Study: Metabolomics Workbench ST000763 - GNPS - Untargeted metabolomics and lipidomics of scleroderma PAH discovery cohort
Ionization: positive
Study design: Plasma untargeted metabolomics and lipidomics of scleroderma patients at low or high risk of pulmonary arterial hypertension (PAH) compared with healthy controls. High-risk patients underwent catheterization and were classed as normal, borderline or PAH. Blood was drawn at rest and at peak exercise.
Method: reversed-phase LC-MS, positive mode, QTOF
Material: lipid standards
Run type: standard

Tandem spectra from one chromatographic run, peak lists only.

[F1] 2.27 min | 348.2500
peak_mz = [98.985,113.058,176.988,197.116,228.965,252.993,253.001,254.999,276.893,276.906,294.921,331.001,331.220,348.247]
intensity = [0.34,0.12,0.22,0.05,0.04,0.18,0.12,0.17,0.10,0.05,0.05,0.81,0.11,1.00]

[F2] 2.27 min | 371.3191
peak_mz = [57.073,59.064,73.033,88.109,88.117,129.052,197.127,310.998,311.173,371.319]
intensity = [0.02,1.00,0.04,0.03,0.02,0.20,0.02,0.08,0.08,0.15]

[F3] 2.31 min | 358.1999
peak_mz = [91.055,98.974,165.070,196.920,214.951,228.096,229.040,247.045,255.124,256.963,265.057,313.142,341.094,358.202]
intensity = [0.02,0.02,0.03,0.03,0.02,0.03,0.09,0.02,0.02,0.26,0.06,0.06,1.00,0.16]

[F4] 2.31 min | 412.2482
peak_mz = [83.089,88.110,100.113,351.934,352.214,376.325,412.249]
intensity = [0.02,0.11,0.73,0.02,0.10,0.23,1.00]

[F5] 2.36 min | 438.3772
peak_mz = [88.110,89.061,112.999,133.086,169.029,177.114,239.149,253.134,256.957,351.196,421.269,421.335,421.359,438.375]
intensity = [0.10,0.12,0.06,0.20,0.27,0.07,0.76,0.05,0.06,0.05,0.42,0.05,0.36,1.00]

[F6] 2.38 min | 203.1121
peak_mz = [82.999,101.008,101.017,101.947,111.005,128.956,142.965,143.022,143.054,161.069,162.011,173.115,186.112,203.110]
intensity = [1.00,0.50,0.27,0.24,0.11,0.30,0.13,0.22,0.91,0.14,0.07,0.11,0.29,0.88]

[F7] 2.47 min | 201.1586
peak_mz = [54.988,98.977,99.981,100.956,115.983,118.941,141.008,141.100,145.073,159.088,159.115,159.970,160.031,201.160]
intensity = [0.06,0.53,0.27,0.08,0.06,0.06,0.06,0.16,0.06,0.10,0.16,0.43,0.06,1.00]

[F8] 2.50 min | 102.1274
peak_mz = [58.067,60.048,60.085,74.099,102.130]
intensity = [0.08,0.85,0.14,0.06,1.00]

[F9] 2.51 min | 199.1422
peak_mz = [98.963,98.977,113.987,115.053,116.946,127.959,138.963,157.098,157.974,180.976,199.146]
intensity = [0.31,0.35,0.28,0.12,0.03,0.03,0.13,0.21,1.00,0.37,0.08]

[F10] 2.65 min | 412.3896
peak_mz = [55.057,59.063,59.072,83.087,88.114,100.114,155.080,269.152,310.190,325.282,351.982,412.389]
intensity = [0.03,0.13,0.03,0.14,0.33,1.00,0.03,0.08,0.06,0.25,0.06,0.94]

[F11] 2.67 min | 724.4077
peak_mz = [70.070,88.113,516.127,664.156,724.399]
intensity = [0.01,0.13,0.02,0.13,1.00]

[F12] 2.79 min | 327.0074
peak_mz = [80.972,88.116,98.984,151.054,152.063,153.071,174.988,215.028,220.892,250.998,251.044,310.283]
intensity = [0.02,0.04,1.00,0.09,0.20,0.16,0.42,0.07,0.09,0.41,0.12,0.08]

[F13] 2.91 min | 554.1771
peak_mz = [73.048,207.032,223.063,266.999,281.051,297.081,341.019,355.070,371.100,429.085,503.101,519.136,537.149,554.176]
intensity = [0.02,0.11,0.29,0.21,0.26,0.05,0.04,0.69,1.00,0.03,0.02,0.04,0.08,0.30]

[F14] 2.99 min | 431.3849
peak_mz = [81.070,88.114,163.145,173.131,175.146,191.145,199.194,208.168,209.172,211.165,228.198,244.193,244.247,431.385]
intensity = [0.03,0.03,0.04,0.13,0.07,0.06,0.03,0.03,0.04,0.07,0.12,0.22,0.07,1.00]

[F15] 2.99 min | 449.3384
peak_mz = [59.064,366.218,449.337]
intensity = [0.68,0.05,1.00]

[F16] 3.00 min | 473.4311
peak_mz = [88.077,88.113,413.283,473.434]
intensity = [0.10,0.99,0.02,1.00]

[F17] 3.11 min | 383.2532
peak_mz = [59.064,175.103,218.949,256.974,309.210,323.003,323.227,383.258]
intensity = [0.02,0.11,0.05,0.03,0.48,0.06,0.24,1.00]

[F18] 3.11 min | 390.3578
peak_mz = [84.081,121.104,316.239,349.055,355.254,390.357]
intensity = [0.03,0.01,0.06,0.03,0.05,1.00]

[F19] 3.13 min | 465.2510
peak_mz = [180.979,213.005,257.033,338.997,375.213,391.208,391.228,421.006,430.084,465.252]
intensity = [0.03,0.10,0.07,0.16,0.26,0.29,0.22,0.09,0.18,1.00]

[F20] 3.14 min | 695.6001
peak_mz = [350.307,351.309,580.537,695.601]
intensity = [0.02,1.00,0.13,0.31]

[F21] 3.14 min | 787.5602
peak_mz = [309.210,383.246,401.260,443.269,635.495,653.501,727.542,787.561]
intensity = [0.25,0.09,0.05,1.00,0.10,0.11,0.38,0.96]

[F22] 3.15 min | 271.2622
peak_mz = [56.051,57.074,69.075,73.029,211.111,222.804,222.913,227.192,249.835,254.146,271.264]
intensity = [0.08,0.02,0.05,0.02,0.08,0.08,0.17,0.21,0.04,0.13,1.00]

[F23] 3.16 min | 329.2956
peak_mz = [59.063,80.974,88.115,98.985,100.992,174.993,176.991,250.996,251.007,252.994,255.124,270.141,287.159,312.152]
intensity = [0.03,0.12,0.08,1.00,0.03,0.52,0.20,0.09,0.19,0.37,0.16,0.05,0.11,0.08]

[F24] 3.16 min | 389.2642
peak_mz = [59.061,129.054,263.016,315.219,315.239,345.023,389.267]
intensity = [0.03,0.07,0.07,0.20,0.11,0.04,1.00]

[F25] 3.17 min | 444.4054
peak_mz = [55.057,59.064,83.086,100.113,199.065,309.208,310.214,315.182,324.234,327.218,328.233,384.254,399.257,427.296]
intensity = [0.02,0.14,0.04,0.37,0.02,0.36,1.00,0.03,0.02,0.03,0.04,0.22,0.12,0.04]

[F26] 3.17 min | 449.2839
peak_mz = [59.067,104.990,315.225,315.235,367.281,389.264,449.289]
intensity = [0.04,0.05,0.06,0.02,1.00,0.20,0.23]

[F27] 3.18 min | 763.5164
peak_mz = [309.210,349.262,383.243,383.259,401.255,419.221,475.295,616.439,635.490,653.477,653.507,690.457,727.533,763.510]
intensity = [0.19,0.02,0.06,0.02,0.07,0.09,0.02,0.01,0.14,0.02,0.14,0.13,0.20,1.00]

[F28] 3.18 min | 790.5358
peak_mz = [309.210,312.219,383.247,401.247,444.281,445.268,446.244,635.473,636.509,653.497,727.528,728.548,788.010,790.534]
intensity = [0.14,0.01,0.06,0.02,0.02,0.02,0.62,0.04,0.02,0.01,0.04,0.04,0.01,1.00]

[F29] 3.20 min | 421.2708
peak_mz = [113.001,143.153,169.025,198.958,254.987,256.965,256.999,300.989,309.221,314.004,326.039,338.966,361.039,421.274]
intensity = [0.21,0.05,1.00,0.05,0.03,0.04,0.18,0.05,0.04,0.03,0.04,0.07,0.03,0.80]

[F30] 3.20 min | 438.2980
peak_mz = [113.000,169.026,421.271,438.299]
intensity = [0.15,0.80,1.00,0.26]

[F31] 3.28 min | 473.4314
peak_mz = [59.064,88.078,88.114,263.148,301.137,390.230,413.264,414.287,415.277,473.432]
intensity = [0.03,0.06,1.00,0.04,0.05,0.12,1.00,0.24,0.03,0.96]

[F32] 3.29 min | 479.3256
peak_mz = [59.063,88.080,88.113,89.119,257.035,419.039,479.325]
intensity = [0.33,0.01,0.25,0.08,0.02,0.01,1.00]

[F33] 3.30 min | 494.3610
peak_mz = [74.099,433.940,445.117,494.359]
intensity = [0.53,0.04,0.09,1.00]

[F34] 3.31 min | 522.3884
peak_mz = [59.065,88.115,100.118,101.114,102.128,132.137,234.939,522.385]
intensity = [0.03,0.11,0.03,0.03,0.50,0.12,0.11,1.00]

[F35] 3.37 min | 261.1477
peak_mz = [54.989,98.977,99.978,140.001,141.003,158.996,159.007,159.033,159.972,159.999,160.037,201.030,201.066,220.062]
intensity = [0.06,1.00,0.29,0.29,0.15,0.13,0.08,0.20,0.06,0.18,0.24,0.20,0.27,0.05]

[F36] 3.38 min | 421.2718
peak_mz = [113.000,143.154,169.025,198.961,256.973,256.998,300.994,314.012,326.028,338.195,338.962,361.032,361.052,421.276]
intensity = [0.28,0.08,0.92,0.22,0.06,0.60,0.10,0.05,0.11,0.08,0.21,0.06,0.05,1.00]

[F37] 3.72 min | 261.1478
peak_mz = [98.976,99.980,140.002,141.004,158.998,159.026,159.998,160.036,200.022,200.058,201.026,201.058,201.069,220.058]
intensity = [1.00,0.25,0.26,0.21,0.17,0.10,0.09,0.23,0.10,0.08,0.08,0.08,0.10,0.07]

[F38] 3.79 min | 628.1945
peak_mz = [207.031,223.063,241.077,266.999,281.049,297.082,341.017,355.070,371.101,429.090,445.119,593.154,611.166,628.195]
intensity = [0.09,0.25,0.03,0.25,0.23,0.08,0.22,0.92,1.00,0.14,0.31,0.09,0.05,0.66]

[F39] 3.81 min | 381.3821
peak_mz = [84.082,88.114,154.931,172.942,195.119,197.130,213.115,214.993,252.050,258.988,260.953,298.145,339.206,381.384]
intensity = [0.18,0.20,0.45,1.00,0.18,0.37,0.19,0.29,0.24,0.27,0.96,0.27,0.49,0.99]

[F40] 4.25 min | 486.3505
peak_mz = [88.113,100.110,217.962,217.973,260.012,365.998,399.248,426.055,486.352]
intensity = [0.34,0.01,0.01,0.01,0.03,0.06,0.07,0.05,1.00]

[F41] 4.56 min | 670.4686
peak_mz = [105.068,111.047,119.084,239.235,367.289,385.295,487.339,505.353,519.325,625.409,625.441,670.467]
intensity = [0.01,0.01,0.01,0.08,0.03,0.17,0.08,0.17,0.01,0.07,0.01,1.00]

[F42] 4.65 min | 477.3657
peak_mz = [59.063,219.176,222.083,234.894,247.204,316.985,326.968,394.179,394.225,394.248,435.235,459.224,460.280,477.365]
intensity = [0.39,0.03,0.03,0.03,0.03,0.03,0.07,0.06,0.03,0.04,0.03,0.03,0.22,1.00]

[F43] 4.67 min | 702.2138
peak_mz = [207.032,223.063,266.998,281.051,297.082,315.091,341.018,355.070,371.101,429.088,445.120,519.140,667.173,702.211]
intensity = [0.04,0.12,0.11,0.18,0.08,0.03,0.26,0.59,0.56,0.40,0.38,0.03,0.12,1.00]

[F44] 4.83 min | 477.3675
peak_mz = [59.064,133.087,250.180,290.146,365.186,373.212,376.205,394.216,394.237,417.097,459.218,460.266,460.278,477.367]
intensity = [0.45,0.03,0.09,0.03,0.03,0.03,0.03,0.13,0.05,0.02,0.09,0.06,0.04,1.00]

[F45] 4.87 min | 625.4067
peak_mz = [105.071,229.081,503.136,519.330,565.088,565.288,607.390,623.391,625.409]
intensity = [0.18,0.01,0.01,0.03,0.01,0.01,0.06,0.02,1.00]

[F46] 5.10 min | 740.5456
peak_mz = [88.114,740.544]
intensity = [0.10,1.00]

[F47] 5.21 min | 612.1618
peak_mz = [207.031,223.063,265.019,266.997,281.051,297.083,299.063,355.070,371.102,373.081,595.138,612.166]
intensity = [0.13,0.24,0.03,0.06,1.00,0.55,0.07,0.71,0.04,0.07,0.23,0.63]

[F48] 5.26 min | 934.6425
peak_mz = [415.176,471.237,527.298,563.226,581.236,619.291,637.300,675.355,693.361,731.412,749.425,805.486,861.547,934.638]
intensity = [0.04,0.05,0.10,0.03,0.06,0.03,0.09,0.06,0.13,0.07,0.22,0.07,0.02,1.00]

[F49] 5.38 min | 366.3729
peak_mz = [88.114,195.118,201.045,223.110,224.144,239.143,265.134,279.093,282.180,283.220,324.193,331.259,349.343,366.375]
intensity = [0.49,0.04,0.09,0.10,0.03,0.03,0.04,1.00,0.06,0.03,0.05,0.09,0.07,0.39]

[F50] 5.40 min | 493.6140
peak_mz = [100.112,101.113,102.128,103.088,103.133,307.107,308.113,363.168,364.177,406.242,420.234,430.366,448.348,476.299]
intensity = [0.04,0.05,1.00,0.07,0.32,0.08,0.08,0.07,0.13,0.03,0.12,0.05,0.17,0.26]

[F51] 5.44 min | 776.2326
peak_mz = [223.063,266.999,281.051,297.082,341.018,355.069,371.101,389.112,429.087,445.119,503.108,519.138,741.193,776.232]
intensity = [0.06,0.06,0.17,0.06,0.15,0.40,0.40,0.02,0.23,0.22,0.14,0.05,0.15,1.00]

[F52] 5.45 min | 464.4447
peak_mz = [59.063,74.098,100.115,149.024,264.270,282.265,343.010,417.310,447.129,447.348,464.451]
intensity = [0.05,1.00,0.05,0.20,0.30,0.30,0.03,0.07,0.03,0.46,0.63]

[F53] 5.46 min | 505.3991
peak_mz = [59.063,115.088,505.404]
intensity = [0.57,0.04,1.00]

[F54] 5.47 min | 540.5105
peak_mz = [59.062,59.083,89.059,327.195,464.418,464.453,496.289,540.513]
intensity = [0.22,0.01,0.02,0.14,0.07,0.09,0.10,1.00]

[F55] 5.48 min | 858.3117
peak_mz = [100.114,858.310]
intensity = [0.11,1.00]

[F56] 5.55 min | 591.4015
peak_mz = [59.064,200.237,427.177,471.195,525.191,531.130,531.180,533.349,533.373,591.408]
intensity = [0.18,0.04,0.05,0.03,0.03,0.03,0.06,1.00,0.12,0.94]

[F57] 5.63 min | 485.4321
peak_mz = [59.062,321.017,468.356,485.430]
intensity = [0.37,0.34,0.27,1.00]

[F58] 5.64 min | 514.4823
peak_mz = [59.062,88.114,100.110,413.280,514.479]
intensity = [0.12,1.00,0.05,0.10,0.35]

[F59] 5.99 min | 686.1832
peak_mz = [207.030,223.064,267.000,281.051,297.081,341.019,355.069,371.102,373.078,429.090,447.106,669.161,686.182]
intensity = [0.04,0.10,0.14,0.21,0.10,0.04,0.95,0.76,0.05,0.11,0.02,0.02,1.00]

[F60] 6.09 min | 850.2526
peak_mz = [223.064,266.999,281.051,297.083,341.018,355.070,371.101,429.088,445.120,503.106,519.137,577.126,815.213,850.251]
intensity = [0.04,0.05,0.11,0.04,0.12,0.45,0.34,0.17,0.22,0.06,0.04,0.03,0.17,1.00]

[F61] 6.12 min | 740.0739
peak_mz = [146.981,516.519,556.507,557.512,680.498,681.504,740.076]
intensity = [0.02,0.03,0.74,0.15,1.00,0.29,0.16]

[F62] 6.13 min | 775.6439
peak_mz = [184.073,717.592,775.644]
intensity = [0.24,1.00,0.13]

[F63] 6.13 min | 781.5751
peak_mz = [556.518,579.544,598.453,602.874,658.451,680.500,723.592,737.062,739.574,740.583,750.581,761.540,764.524,764.559]
intensity = [0.34,1.00,0.59,0.18,0.25,0.80,0.26,0.20,0.83,0.20,0.20,0.20,0.29,0.47]

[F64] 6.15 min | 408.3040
peak_mz = [71.088,81.076,113.137,136.934,149.023,162.945,167.033,264.264,279.165,369.270,377.072,378.273,379.278,391.288]
intensity = [0.10,0.03,0.03,0.05,1.00,0.27,0.12,0.19,0.05,0.30,0.06,0.82,0.04,0.47]

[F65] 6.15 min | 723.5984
peak_mz = [86.095,510.522,516.515,534.509,540.530,664.531,723.602]
intensity = [0.01,0.02,0.03,0.02,0.18,0.35,1.00]

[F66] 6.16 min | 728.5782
peak_mz = [184.072,516.506,556.509,680.499,680.530,699.034,717.590,718.597,728.581]
intensity = [0.28,0.04,0.21,0.28,0.05,0.06,1.00,0.04,0.34]

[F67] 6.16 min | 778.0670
peak_mz = [184.075,185.077,556.496,680.493,701.575,718.520,718.609,719.597,739.573,740.592,748.037,748.065,778.060,778.076]
intensity = [0.19,0.04,0.11,0.10,0.04,0.13,0.09,1.00,0.17,0.04,0.05,0.10,0.29,0.13]

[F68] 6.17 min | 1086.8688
peak_mz = [184.074,556.512,680.500,717.591,728.577,739.574,740.567,820.101,1086.868]
intensity = [0.11,0.05,0.11,1.00,0.03,0.75,0.04,0.02,0.82]

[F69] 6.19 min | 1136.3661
peak_mz = [184.075,556.513,680.508,681.499,717.599,724.580,739.569,740.552,740.580,740.595,1076.808,1093.310,1106.374,1136.364]
intensity = [0.06,0.02,0.12,0.02,0.02,0.02,0.65,0.04,0.22,0.11,0.03,0.03,0.07,1.00]

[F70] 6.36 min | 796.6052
peak_mz = [198.975,262.051,579.539,580.541,737.457,779.566]
intensity = [0.03,0.04,0.36,1.00,0.07,0.16]

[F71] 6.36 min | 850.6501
peak_mz = [371.094,478.199,556.516,579.542,730.436,734.469,739.579,789.491,790.500,814.500,814.524,850.658]
intensity = [0.02,0.02,0.02,0.06,0.15,0.02,0.06,0.06,1.00,0.04,0.03,0.17]

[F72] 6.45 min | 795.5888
peak_mz = [579.535,700.273,778.563,795.586]
intensity = [1.00,0.02,0.16,0.11]

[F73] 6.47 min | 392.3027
peak_mz = [57.073,71.087,113.133,149.023,150.026,167.033,168.038,262.152,271.940,279.157,280.162]
intensity = [0.02,0.03,0.02,1.00,0.50,0.12,0.06,0.02,0.05,0.04,0.07]

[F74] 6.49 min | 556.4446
peak_mz = [89.061,133.088,177.110,177.126,179.130,309.203,327.193,327.220,371.228,413.262,473.296,539.270,539.417,556.445]
intensity = [0.03,0.07,0.02,0.01,0.01,0.01,0.03,0.01,0.32,0.03,0.01,0.01,0.10,1.00]

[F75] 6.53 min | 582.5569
peak_mz = [59.065,59.070]
intensity = [1.00,0.50]

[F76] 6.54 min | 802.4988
peak_mz = [445.206,463.211,532.235,715.460,749.461,802.495]
intensity = [0.31,0.03,0.31,0.75,0.04,1.00]

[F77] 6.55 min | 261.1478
peak_mz = [98.976,99.980,140.002,141.006,141.037,158.998,159.032,159.972,160.035,160.043,198.114,200.053,201.022,201.062]
intensity = [1.00,0.27,0.20,0.40,0.11,0.23,0.17,0.07,0.19,0.09,0.06,0.06,0.08,0.04]

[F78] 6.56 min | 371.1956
peak_mz = [59.063,88.117,129.052,195.101,310.887,355.064,371.190]
intensity = [1.00,0.04,0.06,0.02,0.08,0.25,0.82]

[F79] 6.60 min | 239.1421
peak_mz = [77.041,84.083,105.036,127.051,154.082,155.043,163.076,170.078,180.976,197.091,197.108,197.139,211.105,239.140]
intensity = [0.04,0.08,0.14,0.08,0.03,0.04,0.26,0.08,0.08,0.18,0.05,0.06,0.04,1.00]

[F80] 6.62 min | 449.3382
peak_mz = [59.063,350.343,366.222,404.954,449.334]
intensity = [0.62,0.02,0.02,0.02,1.00]

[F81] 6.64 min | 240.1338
peak_mz = [84.082,85.037,85.045,127.086,153.097,157.977,163.072,164.080,180.978,198.084,198.091,198.120,198.159,240.136]
intensity = [0.08,0.11,0.10,0.54,0.07,0.20,0.05,0.08,0.25,0.20,0.08,0.09,0.07,1.00]

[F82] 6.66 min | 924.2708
peak_mz = [223.063,266.999,281.051,297.083,341.019,355.071,371.102,415.037,429.089,445.121,503.109,519.140,889.235,924.271]
intensity = [0.02,0.03,0.07,0.02,0.10,0.29,0.27,0.01,0.24,0.17,0.04,0.03,0.15,1.00]

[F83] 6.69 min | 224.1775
peak_mz = [77.036,122.072,140.042,140.084,150.019,160.118,163.971,164.003,164.116,164.132,165.141,182.085,182.129,224.176]
intensity = [0.04,0.07,0.08,0.14,0.07,0.04,0.08,0.06,0.06,0.05,0.09,0.11,0.22,1.00]

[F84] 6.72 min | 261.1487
peak_mz = [88.113,98.976,99.980,99.988,140.006,141.014,158.993,159.033,160.001,160.033,178.059,220.056,220.091,244.130]
intensity = [0.10,1.00,0.22,0.11,0.42,0.09,0.55,0.28,0.19,0.23,0.10,0.16,0.16,0.06]

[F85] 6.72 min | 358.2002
peak_mz = [152.059,153.068,166.074,256.966,265.055,297.931,297.985,313.148,341.093,358.202]
intensity = [0.03,0.06,0.04,0.22,0.03,0.03,0.03,0.04,1.00,0.13]

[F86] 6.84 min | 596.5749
peak_mz = [59.063,88.113,206.137,262.259,477.394,497.283,533.472,537.537,561.391,561.455,561.487,579.405,579.447,596.573]
intensity = [0.20,0.06,0.05,0.04,0.40,0.06,0.07,0.04,0.06,0.18,0.04,0.11,0.05,1.00]

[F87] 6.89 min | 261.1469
peak_mz = [54.991,82.999,98.975,99.979,140.001,141.007,141.039,158.995,159.033,159.996,160.039,200.936,201.067]
intensity = [0.03,0.04,1.00,0.35,0.43,0.28,0.07,0.32,0.35,0.13,0.25,0.11,0.19]

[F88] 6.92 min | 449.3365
peak_mz = [59.063,344.956,366.201,449.337]
intensity = [0.66,0.02,0.02,1.00]

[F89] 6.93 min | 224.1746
peak_mz = [93.072,95.025,98.073,101.108,107.964,123.057,140.091,141.131,150.026,163.966,167.993,182.090,182.130,224.174]
intensity = [0.08,0.10,0.30,0.10,0.22,0.09,0.18,0.12,0.48,0.23,0.07,0.11,0.33,1.00]

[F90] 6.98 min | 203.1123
peak_mz = [70.030,82.999,101.007,101.950,101.974,102.092,141.067,143.034,143.051,143.060,161.090]
intensity = [0.03,1.00,0.73,0.49,0.10,0.39,0.08,0.08,0.39,0.08,0.41]

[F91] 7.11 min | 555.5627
peak_mz = [252.266,254.272,264.268,265.271,266.275,267.278,283.283,284.284,285.288,519.525,535.530,536.537,537.534]
intensity = [0.02,0.02,0.15,0.33,0.26,0.08,0.05,0.03,0.02,0.04,0.06,0.02,1.00]
